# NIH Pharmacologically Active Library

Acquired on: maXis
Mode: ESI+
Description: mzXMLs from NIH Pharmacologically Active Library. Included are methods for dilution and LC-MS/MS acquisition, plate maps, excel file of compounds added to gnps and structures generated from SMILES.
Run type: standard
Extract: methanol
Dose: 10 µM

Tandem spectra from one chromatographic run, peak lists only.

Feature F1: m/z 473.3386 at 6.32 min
       m/z intensidad
    53.895         42
   124.987         43
   132.086         44
   132.973         41
   165.067         45
   197.124         48
   203.127         50
   238.137         41
   266.310         45
   269.225         43
   320.181         40
   330.901         43
   361.267         48
   473.343       1000

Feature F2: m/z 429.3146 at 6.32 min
       m/z intensidad
    95.083        127
    96.091        143
   204.116         87
   244.892         87
   246.849        107
   250.144        100
   261.138         85
   311.283         85
   315.175         96
   343.215         80
   346.004         96
   352.798         80
   420.451        107
   429.315       1000

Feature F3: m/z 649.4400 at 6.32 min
       m/z intensidad
   203.014        136
   243.934        118
   312.967        130
   325.047        115
   327.787        130
   343.890        145
   370.894        193
   372.126        145
   374.141        118
   391.190        127
   422.327        145
   428.377        178
   633.199        175
   649.448       1000

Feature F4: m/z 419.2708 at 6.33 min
       m/z intensidad
   109.098        625
   147.062       1000
   154.078        857
   199.085        643
   217.054        947
   223.893        786
   255.152        679
   259.205        696
   269.173        661
   281.174        643
   339.214        786
   343.381        661
   388.184        750
   400.237        661

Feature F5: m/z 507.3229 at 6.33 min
       m/z intensidad
    89.941        753
   127.155        584
   153.121        597
   188.920        545
   243.123        610
   251.187        844
   264.857        545
   265.064        545
   265.868        558
   302.988        649
   359.420        558
   425.092        675
   491.274        636
   505.331       1000

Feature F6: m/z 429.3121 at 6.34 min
       m/z intensidad
    93.872         78
   142.158         69
   156.973         68
   200.098         71
   201.056         71
   202.104         75
   209.056         68
   228.115         75
   260.936         78
   281.341         83
   290.132         69
   342.161         77
   385.850         81
   429.317       1000

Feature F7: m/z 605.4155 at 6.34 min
       m/z intensidad
   157.097         93
   164.891        111
   318.197        113
   322.997        101
   355.818         93
   357.250        113
   369.210        133
   378.136        101
   466.793         96
   504.039        138
   543.355         98
   576.332        170
   601.169        118
   605.421       1000

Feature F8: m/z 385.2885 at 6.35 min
       m/z intensidad
   135.051        133
   136.922        161
   216.125        158
   223.208        151
   245.176        172
   256.929        161
   258.261        144
   289.722        158
   311.304        140
   331.042        133
   343.211        158
   368.357        182
   370.232        144
   385.291       1000

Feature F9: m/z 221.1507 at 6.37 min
       m/z intensidad
    91.057        757
   103.054        441
   107.087        375
   109.062        382
   109.105        868
   111.080        375
   115.054        699
   121.062        368
   131.089        375
   133.102        588
   135.079        684
   137.057        375
   163.113       1000
   175.151        382

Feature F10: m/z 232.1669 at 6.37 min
       m/z intensidad
   116.931         96
   134.058        139
   143.071        107
   144.085        116
   147.122        126
   157.102        128
   159.098         98
   160.077        128
   202.114        114
   216.137        568
   217.063         98
   217.144        465
   218.146        114
   232.168       1000

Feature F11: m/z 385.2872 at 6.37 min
       m/z intensidad
   116.103        116
   121.099        109
   152.020        120
   183.011         99
   193.195        101
   207.035        112
   249.153        107
   258.133         88
   291.072        101
   342.655         99
   345.834         93
   349.866        122
   369.367        107
   385.289       1000

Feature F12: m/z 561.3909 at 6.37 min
       m/z intensidad
   126.015         90
   235.167        111
   248.080         99
   250.859        111
   262.130        111
   270.850        106
   274.172         97
   295.151        108
   304.984         97
   312.834        102
   337.209        117
   355.240         95
   377.022        108
   561.396       1000

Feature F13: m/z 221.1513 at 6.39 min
       m/z intensidad
    91.052        717
   103.054        768
   105.069        808
   109.101       1000
   111.080        677
   115.051        959
   119.084        879
   121.067        879
   123.080        788
   134.111        576
   135.077        858
   145.100        798
   184.109        596
   193.157        778

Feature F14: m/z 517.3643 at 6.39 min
       m/z intensidad
    70.887        108
   121.104         94
   215.143         78
   291.136         78
   298.216         88
   314.307         78
   328.245         87
   365.049         78
   374.075         96
   422.990         78
   423.321         87
   478.320         99
   515.020        101
   517.370       1000

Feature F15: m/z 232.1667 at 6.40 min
       m/z intensidad
    97.965        375
   116.000        365
   133.053        375
   134.072        356
   146.101        394
   160.993        423
   169.088        529
   169.923        423
   184.106        404
   187.091        481
   202.113        356
   216.144        625
   217.144       1000
   232.168        336

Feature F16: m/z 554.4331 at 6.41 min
       m/z intensidad
   102.091        187
   115.037        110
   117.964         90
   123.115        233
   184.890         81
   213.174         79
   283.263        510
   284.265        126
   315.190         74
   340.320       1000
   341.322        209
   343.329         77
   452.359         76
   504.795         86

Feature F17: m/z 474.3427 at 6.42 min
       m/z intensidad
   101.055        364
   167.021        292
   167.165        370
   179.138        286
   215.085        344
   218.229        324
   284.085        286
   314.304        338
   375.243        312
   396.768        383
   407.099        298
   413.315        364
   416.279        376
   474.347       1000

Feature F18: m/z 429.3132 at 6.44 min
       m/z intensidad
    54.967         78
    67.916         61
    98.977         59
   138.834         71
   214.047         65
   254.189         61
   290.237         59
   312.274         59
   342.209         60
   344.876         59
   368.345         59
   397.455         58
   427.276         58
   429.318       1000

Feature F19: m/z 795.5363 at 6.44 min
       m/z intensidad
   135.000         80
   222.101         72
   301.207         71
   329.266         74
   454.784         74
   535.304         64
   538.259         77
   561.280         67
   593.362         78
   593.833         66
   625.470         78
   765.313         80
   793.939         69
   795.544       1000

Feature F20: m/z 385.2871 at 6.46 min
       m/z intensidad
   100.957        124
   102.094        116
   135.118        127
   161.079        127
   224.125        122
   232.024        127
   233.062        127
   271.132        138
   292.963        114
   299.158        135
   327.218        127
   346.012        122
   369.772        124
   385.291       1000

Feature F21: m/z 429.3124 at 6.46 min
       m/z intensidad
    96.920        138
    99.058        123
   132.114        129
   141.061        193
   147.120        114
   171.108        123
   196.108        166
   200.137        166
   219.020        114
   223.054        114
   311.287        117
   344.156        114
   346.923        110
   429.317       1000

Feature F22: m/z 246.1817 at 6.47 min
       m/z intensidad
   106.064         35
   146.096         81
   173.093         39
   189.116         51
   203.136         43
   214.120        160
   215.130         79
   216.137        191
   217.143         68
   221.112         81
   230.153        940
   231.160        420
   232.163         90
   246.184       1000

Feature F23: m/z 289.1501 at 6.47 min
       m/z intensidad
   106.064        456
   106.084        578
   111.120       1000
   121.100        433
   133.078        611
   158.891        333
   171.118        300
   178.019        344
   228.094        444
   242.029        422
   249.184        389
   274.136        322
   279.102        322
   287.011        567

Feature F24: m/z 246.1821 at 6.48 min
       m/z intensidad
   115.151         32
   174.090         49
   189.114         37
   200.106         44
   203.132         43
   207.081         47
   214.120         70
   215.128         75
   216.137        192
   221.103         36
   230.153       1000
   231.159        486
   232.161         35
   246.184        848

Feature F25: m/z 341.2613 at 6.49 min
       m/z intensidad
   105.068        311
   111.120        379
   194.120        432
   198.928        280
   202.880        333
   233.065        371
   234.100        273
   239.108        333
   262.978        379
   266.147        462
   277.166        280
   304.893        273
   325.237        318
   341.265       1000

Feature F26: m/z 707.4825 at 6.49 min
       m/z intensidad
   129.983         45
   207.064         27
   280.053         28
   336.862         27
   407.826         25
   428.085         25
   444.058         26
   447.786         29
   482.862         28
   525.288         39
   578.552         26
   635.420         29
   637.418         29
   707.490       1000

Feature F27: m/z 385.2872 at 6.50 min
       m/z intensidad
   109.067        376
   145.058        406
   157.080        446
   175.151        475
   181.048        495
   222.083        406
   239.115        416
   271.247        495
   281.147        446
   285.188        495
   307.261        416
   309.203        485
   314.250        406
   385.285       1000

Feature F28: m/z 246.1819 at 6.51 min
       m/z intensidad
   132.082         37
   173.124         37
   174.129         51
   189.112         37
   203.128         58
   207.087         43
   214.122         52
   215.129         81
   216.136        130
   221.105         66
   230.153       1000
   231.159        379
   232.162         55
   246.185        551

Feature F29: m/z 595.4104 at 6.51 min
       m/z intensidad
   184.166         88
   220.933        116
   221.154         87
   221.182         64
   254.237         62
   290.095         60
   307.303         62
   309.203       1000
   310.207        457
   311.207        111
   315.197         71
   386.989         76
   513.265         68
   517.096         65

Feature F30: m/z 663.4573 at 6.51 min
       m/z intensidad
   243.126         19
   256.030         19
   287.180         23
   309.199         25
   384.214         17
   403.177         20
   440.203         26
   510.252         19
   550.930         17
   551.323         19
   616.309         22
   632.073         17
   661.885         21
   663.465       1000

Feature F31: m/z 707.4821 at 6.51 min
       m/z intensidad
   139.146        111
   231.201        138
   295.212         99
   352.843        116
   368.350        106
   422.282        104
   422.323        128
   449.202        118
   525.289        167
   546.203        140
   563.844        111
   616.082        106
   705.498        126
   707.488       1000

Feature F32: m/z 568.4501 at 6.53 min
       m/z intensidad
    95.085         59
    97.099         42
   102.091        439
   103.093         41
   123.116        282
   128.107         56
   311.295       1000
   312.296        185
   313.292         51
   353.741         40
   368.301         47
   368.350        714
   369.355        271
   394.368         92

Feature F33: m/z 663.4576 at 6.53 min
       m/z intensidad
   247.200         32
   267.168         34
   284.172         38
   331.220         38
   366.919         48
   377.182         50
   383.442         38
   387.730         34
   481.259         58
   495.243         33
   553.709         36
   653.153         34
   660.238         33
   663.465       1000

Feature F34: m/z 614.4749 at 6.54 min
       m/z intensidad
   112.917        741
   133.085        845
   161.019        879
   175.091        879
   268.882        741
   276.859        931
   282.896       1000
   302.131        776
   310.245        914
   311.259        862
   368.351        879
   437.227        983
   482.819        845
   611.388        759

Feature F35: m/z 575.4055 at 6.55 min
       m/z intensidad
    85.060         28
   233.087         34
   290.214         29
   311.203         28
   311.266         27
   352.664         25
   373.022         27
   415.025         28
   442.436         23
   443.861         38
   452.190         29
   494.943         29
   552.951         25
   575.410       1000

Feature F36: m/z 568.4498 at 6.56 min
       m/z intensidad
   102.090        174
   103.092        145
   111.120        145
   123.111        260
   133.086        168
   199.133        151
   212.109        148
   262.011        158
   311.293        576
   328.884        164
   368.353       1000
   369.352        312
   395.374        148
   568.447        243

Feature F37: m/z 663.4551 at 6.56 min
       m/z intensidad
   124.168        206
   222.136        191
   282.909        181
   285.126        216
   310.129        177
   313.214        221
   322.175        186
   326.207        181
   383.137        260
   432.826        177
   446.271        240
   452.414        181
   568.960        255
   663.462       1000

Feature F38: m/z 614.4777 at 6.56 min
       m/z intensidad
    99.892        505
   125.130        398
   133.088       1000
   139.043        398
   145.058        515
   203.107        447
   248.121        388
   311.309        553
   334.801        398
   359.239        447
   368.382        398
   425.236        427
   517.123        592
   612.491        631

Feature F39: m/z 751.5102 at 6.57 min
       m/z intensidad
   102.094        211
   224.104        232
   264.184        179
   344.884        159
   368.358        179
   412.078        215
   416.839        163
   421.223        191
   431.130        199
   450.063        183
   548.798        199
   709.371        183
   749.471        179
   751.519       1000

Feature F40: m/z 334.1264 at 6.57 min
       m/z intensidad
   105.073        527
   133.098        468
   141.161        280
   142.849        269
   157.080        296
   161.056        376
   169.086        317
   181.043        274
   210.091        360
   221.096        274
   238.096        441
   257.296        290
   266.125       1000
   281.159        473

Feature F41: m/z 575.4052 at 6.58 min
       m/z intensidad
   121.060         12
   187.814         12
   215.906         14
   235.219         13
   238.103         12
   274.809         13
   391.119         15
   393.212         39
   433.701         12
   454.788         13
   499.590         13
   532.696         11
   533.385         14
   575.413       1000

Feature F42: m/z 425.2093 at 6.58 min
       m/z intensidad
   113.027        750
   124.965        688
   135.003        672
   144.999        844
   146.074        688
   166.813        938
   175.080        750
   231.143        703
   299.796        922
   324.212        656
   329.133        766
   355.218        734
   401.174        719
   423.392       1000

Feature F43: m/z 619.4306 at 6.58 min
       m/z intensidad
   123.121        181
   256.033        167
   264.080        229
   286.226        189
   305.234        203
   311.217        159
   325.169        207
   451.094        198
   500.387        176
   501.028        225
   542.674        198
   574.514        198
   617.373        172
   619.440       1000

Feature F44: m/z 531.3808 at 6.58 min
       m/z intensidad
   104.996         35
   123.119         26
   160.126         28
   229.747         29
   247.992         26
   257.711         26
   290.109         34
   296.695         28
   312.236         26
   318.109         27
   349.179         63
   382.243         26
   491.323         26
   531.386       1000

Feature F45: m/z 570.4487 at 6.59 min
       m/z intensidad
   133.087       1000
   157.095        515
   177.109        861
   234.993        495
   242.891        485
   245.161        525
   261.193        555
   265.960        475
   291.259        574
   310.224        515
   311.287        644
   361.393        475
   376.030        515
   473.198        465

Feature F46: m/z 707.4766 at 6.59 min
       m/z intensidad
   107.972        787
   207.904        655
   217.045        705
   302.916        655
   303.193        721
   338.907        967
   340.327        803
   340.797        688
   341.320        721
   361.186       1000
   361.798        869
   391.068        721
   601.448        787
   663.013        705

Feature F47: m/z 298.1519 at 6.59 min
       m/z intensidad
   105.070        441
   108.076        398
   121.062        458
   135.121        568
   169.070        398
   175.948        415
   192.151        398
   194.954        398
   196.070        441
   213.082        517
   228.070        500
   242.095        992
   280.764        441
   298.152       1000

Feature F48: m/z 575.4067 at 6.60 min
       m/z intensidad
   121.066        121
   133.060        135
   195.031        118
   241.138        113
   293.226        126
   298.147        108
   316.198        111
   318.045        108
   441.278        123
   443.752        130
   535.341        118
   573.387        116
   573.422        113
   575.415       1000

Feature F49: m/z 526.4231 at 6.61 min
       m/z intensidad
   121.060        804
   133.087        786
   142.077        839
   149.126        821
   155.069        750
   172.112        786
   177.114        768
   197.080        857
   239.146        929
   283.036        929
   366.256        768
   375.880        750
   455.731        804
   482.811       1000

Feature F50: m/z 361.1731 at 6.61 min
       m/z intensidad
    59.021        317
   119.086        317
   133.063       1000
   151.040        303
   189.123        303
   189.142        289
   226.016        394
   263.124        289
   263.165        303
   271.129        507
   275.143        324
   277.217        317
   342.320        394
   358.384        324

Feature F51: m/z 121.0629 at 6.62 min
       m/z intensidad
    90.093         49
    91.053        379
    92.049        417
   106.063       1000

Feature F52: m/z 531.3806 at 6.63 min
       m/z intensidad
   123.072         55
   189.117         46
   230.149         68
   264.944         46
   269.853         47
   306.955         53
   313.842         46
   349.178         79
   366.866         52
   390.242         54
   395.129         51
   468.085         54
   529.388         49
   531.384       1000

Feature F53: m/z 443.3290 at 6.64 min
       m/z intensidad
   108.117         64
   156.943         52
   189.983         56
   212.057         70
   218.873         52
   277.140         63
   280.230         63
   285.890         52
   293.243         62
   337.352         64
   357.777         70
   374.314         60
   417.962         62
   443.332       1000

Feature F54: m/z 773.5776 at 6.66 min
       m/z intensidad
   158.964        427
   219.174       1000
   315.169        398
   316.109        408
   395.825        417
   420.921        408
   428.740        398
   482.753        417
   503.464        456
   511.363        573
   511.431        427
   572.283        408
   576.275        466
   710.115        408

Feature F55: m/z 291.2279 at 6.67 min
       m/z intensidad
    93.069        266
    96.054        261
   106.068        435
   107.046        223
   107.069        212
   128.059        293
   130.060        207
   161.094        272
   179.104       1000
   200.850        272
   249.181        223
   249.942        228
   274.136        228
   287.207        228

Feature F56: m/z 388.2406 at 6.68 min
       m/z intensidad
    91.055        371
   121.027        314
   134.101        386
   148.109        350
   149.094        514
   156.094        336
   166.125        336
   273.105        322
   276.118       1000
   277.122        593
   292.129        322
   295.161        443
   342.226        379
   388.242        857

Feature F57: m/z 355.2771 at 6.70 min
       m/z intensidad
    99.090        335
   107.048        207
   131.075        250
   140.990        255
   142.153        213
   150.090        229
   154.066        287
   166.038        218
   184.074        218
   189.161        229
   236.132        234
   245.990        266
   275.182        223
   355.280       1000

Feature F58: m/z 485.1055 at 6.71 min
       m/z intensidad
   133.090        615
   173.134        667
   191.872        564
   195.101        551
   271.135        615
   275.985        590
   311.378        782
   355.183        590
   374.819        628
   404.801        500
   417.302        487
   447.306        603
   482.351        526
   485.107       1000

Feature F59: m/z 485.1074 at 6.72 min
       m/z intensidad
   145.104        707
   150.139        692
   173.027        677
   213.012        723
   246.884       1000
   273.109        707
   275.129        892
   289.038        862
   311.125        816
   318.876        692
   341.304        831
   404.049        723
   444.737        646
   483.418        661

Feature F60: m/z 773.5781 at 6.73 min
       m/z intensidad
   163.117        331
   176.019        338
   193.096        361
   219.173       1000
   237.124        286
   247.099        308
   249.122        459
   253.714        293
   367.709        301
   480.290        301
   509.355        353
   510.365        346
   523.688        301
   561.355        293
